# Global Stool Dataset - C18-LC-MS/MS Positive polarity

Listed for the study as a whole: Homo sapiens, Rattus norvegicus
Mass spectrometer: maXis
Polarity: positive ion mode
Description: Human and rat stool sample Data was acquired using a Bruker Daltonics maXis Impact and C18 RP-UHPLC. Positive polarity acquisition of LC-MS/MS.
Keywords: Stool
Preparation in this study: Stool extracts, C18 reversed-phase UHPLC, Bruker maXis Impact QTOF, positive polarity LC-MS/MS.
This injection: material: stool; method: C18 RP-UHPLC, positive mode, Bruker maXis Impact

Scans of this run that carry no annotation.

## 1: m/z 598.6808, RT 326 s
107.0477 (18)
113.0608 (31)
133.0847 (100)
136.0775 (15)
137.0584 (20)
166.0838 (35)
173.0873 (16)
177.1090 (17)
180.0998 (56)
192.1012 (16)
194.1232 (16)
206.0824 (14)
215.1349 (17)
227.1100 (16)
237.1066 (16)
247.1352 (19)
255.1443 (15)
270.0603 (20)
301.1474 (29)
306.1357 (17)
343.1649 (34)
344.1667 (28)
345.1745 (37)
346.1700 (27)
347.1691 (25)
404.1527 (19)
409.1668 (22)
470.2640 (44)
471.2642 (24)
472.2663 (16)
490.1885 (14)
497.2265 (21)
551.2515 (13)
589.2533 (16)
595.3356 (27)
596.3425 (31)

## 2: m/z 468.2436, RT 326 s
110.0693 (18)
117.0714 (18)
120.0800 (17)
124.0724 (42)
138.0896 (24)
145.0602 (17)
149.1267 (23)
150.0948 (19)
157.0663 (19)
157.1014 (21)
164.0689 (24)
164.1021 (24)
166.0839 (40)
168.1116 (16)
180.0999 (100)
183.1148 (21)
200.1333 (25)
205.0303 (19)
213.0954 (21)
220.0786 (16)
227.1183 (26)
260.1660 (22)
287.1356 (59)
288.1434 (31)
289.1516 (17)
301.1480 (29)
303.1703 (28)
308.1667 (27)
310.1448 (17)
342.1829 (16)
343.1606 (42)
344.1702 (29)
345.1414 (29)
346.1268 (17)
359.1552 (17)
466.2914 (32)

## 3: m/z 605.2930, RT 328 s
120.0784 (8)
159.0784 (6)
164.0710 (6)
166.0846 (14)
167.0876 (7)
177.1105 (9)
180.1003 (100)
181.1008 (17)
213.1244 (8)
257.1417 (6)
297.1227 (8)
298.1001 (6)
299.1352 (7)
301.1537 (16)
302.1601 (8)
303.1674 (59)
304.1753 (6)
314.1085 (6)
315.1297 (7)
327.1263 (6)
343.1592 (8)
344.1619 (7)
345.1431 (6)
357.1489 (7)
462.1943 (11)
463.2046 (12)
464.2089 (16)
465.2148 (9)
466.1942 (6)
481.2082 (8)
482.2253 (8)
483.2347 (6)
484.2314 (6)
587.2872 (6)
603.2820 (6)
605.2930 (15)

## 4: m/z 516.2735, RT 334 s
120.0798 (9)
123.0563 (7)
124.0759 (14)
125.0846 (7)
130.0630 (7)
166.0852 (24)
180.1000 (38)
181.1039 (16)
192.0982 (11)
212.1163 (7)
213.1240 (8)
231.1674 (9)
238.1289 (7)
243.1559 (7)
244.1275 (9)
282.1603 (8)
301.1523 (10)
302.1530 (10)
303.1680 (9)
305.1510 (7)
308.1173 (8)
308.1529 (10)
343.1635 (27)
344.1649 (13)
348.1284 (7)
373.2038 (7)
387.2096 (7)
388.2800 (10)
396.3245 (30)
397.3262 (17)
403.0947 (8)
426.1779 (7)
445.1849 (8)
457.1864 (7)
498.2455 (8)
516.2725 (100)

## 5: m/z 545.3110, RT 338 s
124.0765 (4)
166.0869 (4)
180.1026 (7)
225.1430 (4)
271.1441 (41)
272.1472 (7)
283.1425 (3)
296.1509 (4)
297.1578 (38)
298.1630 (28)
299.1679 (6)
300.1682 (4)
301.1481 (3)
303.1641 (3)
343.1610 (5)
344.1644 (4)
348.2117 (3)
404.2008 (9)
405.1969 (4)
406.2077 (17)
407.2189 (10)
418.2086 (11)
419.2181 (50)
420.2252 (39)
421.2332 (100)
422.2380 (36)
423.2419 (4)
543.2942 (14)
545.3110 (23)

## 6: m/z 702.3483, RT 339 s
130.0664 (6)
136.0761 (17)
140.1441 (6)
148.0735 (7)
159.0921 (9)
166.0868 (9)
177.1154 (8)
180.1010 (24)
181.1023 (10)
207.1156 (6)
229.1501 (7)
245.1261 (6)
249.1600 (25)
274.1215 (6)
277.1177 (18)
277.1583 (12)
287.1429 (6)
303.1701 (19)
334.1383 (9)
343.1639 (11)
370.1486 (7)
382.1746 (6)
384.1995 (6)
412.1860 (7)
437.1698 (50)
438.1712 (17)
453.1928 (7)
454.1953 (100)
455.2021 (56)
456.2063 (17)
505.2421 (9)
530.2555 (6)
578.2723 (50)
579.2795 (9)
592.3197 (7)
702.3472 (94)

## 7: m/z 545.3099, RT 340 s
162.0546 (9)
164.0665 (10)
166.0844 (15)
167.0832 (6)
180.1018 (19)
185.1267 (6)
206.1123 (7)
208.1238 (6)
217.1261 (6)
222.0707 (6)
229.1321 (10)
271.1432 (35)
272.1427 (6)
291.1690 (7)
295.1444 (7)
297.1598 (53)
298.1632 (26)
302.1660 (6)
303.1290 (7)
303.1621 (8)
327.1326 (12)
343.1598 (8)
355.0792 (15)
356.0854 (11)
404.1929 (13)
405.1906 (8)
406.1389 (6)
406.2126 (15)
418.2050 (26)
419.2177 (53)
420.2268 (34)
421.2350 (100)
422.2365 (24)
423.2442 (7)
543.2968 (10)
545.3139 (32)

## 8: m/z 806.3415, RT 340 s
120.0836 (27)
136.0755 (33)
155.0711 (18)
180.1007 (16)
185.0880 (17)
215.1358 (16)
229.1164 (24)
229.1508 (31)
230.1594 (18)
234.1126 (20)
243.1313 (18)
272.1270 (17)
291.1373 (19)
291.1666 (25)
301.1521 (32)
303.1703 (33)
343.1638 (26)
347.1692 (18)
359.0879 (16)
376.1858 (20)
388.1636 (15)
418.2163 (19)
471.2118 (17)
480.2316 (19)
498.2284 (18)
500.2020 (15)
506.1484 (15)
541.1452 (17)
556.2043 (15)
557.1639 (16)
558.1837 (54)
591.3220 (19)
681.2626 (17)
682.2654 (18)
804.4641 (19)
806.3392 (100)

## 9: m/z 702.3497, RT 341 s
127.0390 (5)
133.0841 (5)
136.0751 (11)
159.0905 (6)
166.0827 (5)
180.1008 (18)
181.1022 (5)
215.1380 (6)
244.0851 (5)
249.1538 (14)
273.1159 (5)
289.1174 (5)
289.1584 (5)
291.1714 (6)
301.1557 (7)
303.1658 (8)
304.1371 (5)
304.1653 (6)
343.1654 (10)
391.2024 (5)
409.1638 (5)
411.1744 (8)
412.1871 (7)
436.1874 (9)
437.1725 (51)
438.1712 (20)
454.1969 (100)
455.2001 (55)
456.2041 (15)
505.2415 (14)
578.2675 (44)
579.2740 (18)
580.2748 (9)
591.3236 (5)
592.3077 (6)
702.3507 (95)

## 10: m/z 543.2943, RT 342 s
124.0736 (6)
164.0658 (3)
166.0862 (13)
173.1335 (4)
180.1017 (6)
197.1010 (4)
220.0955 (4)
259.1096 (3)
269.1309 (4)
271.1438 (38)
272.1467 (9)
297.1593 (37)
298.1662 (33)
299.1720 (3)
301.1514 (3)
303.1660 (5)
317.1888 (3)
343.1667 (10)
344.1699 (3)
355.0851 (3)
403.1820 (7)
404.1938 (15)
405.1995 (7)
406.2124 (11)
407.2035 (4)
418.2119 (36)
419.2188 (100)
420.2237 (47)
421.2343 (75)
422.2379 (19)
543.2970 (22)

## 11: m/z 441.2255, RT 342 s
123.1146 (24)
124.0760 (44)
135.1170 (27)
137.0600 (32)
138.0912 (24)
149.0965 (32)
153.0763 (24)
155.0826 (32)
157.0976 (36)
166.0855 (100)
180.0990 (69)
181.1015 (42)
183.1155 (32)
191.1035 (32)
195.1176 (33)
199.1173 (24)
200.1010 (29)
207.1301 (24)
211.1127 (30)
211.1672 (24)
213.1271 (33)
215.1058 (40)
221.1313 (28)
227.1060 (27)
246.1453 (24)
251.1468 (25)
270.1542 (26)
287.1471 (26)
301.1538 (34)
316.1733 (25)
317.1789 (25)
343.1612 (81)
348.1549 (28)
351.0833 (40)
381.1999 (27)
401.1873 (29)

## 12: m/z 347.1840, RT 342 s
65.8983 (21)
105.0651 (22)
120.0808 (23)
124.0751 (37)
138.0910 (32)
141.0704 (37)
143.0848 (27)
149.0980 (25)
156.0783 (26)
159.1167 (23)
162.0918 (25)
171.1192 (22)
180.1002 (43)
182.0631 (21)
184.0811 (29)
191.1227 (28)
193.1091 (27)
206.1140 (25)
209.1258 (28)
211.1508 (21)
214.0727 (25)
220.0921 (36)
227.0888 (32)
227.1168 (30)
229.1331 (28)
231.1113 (27)
243.1119 (52)
256.0411 (22)
257.1252 (76)
258.1270 (22)
273.1139 (26)
285.1222 (100)
286.1332 (31)
286.2316 (28)
301.1545 (23)
328.1771 (23)
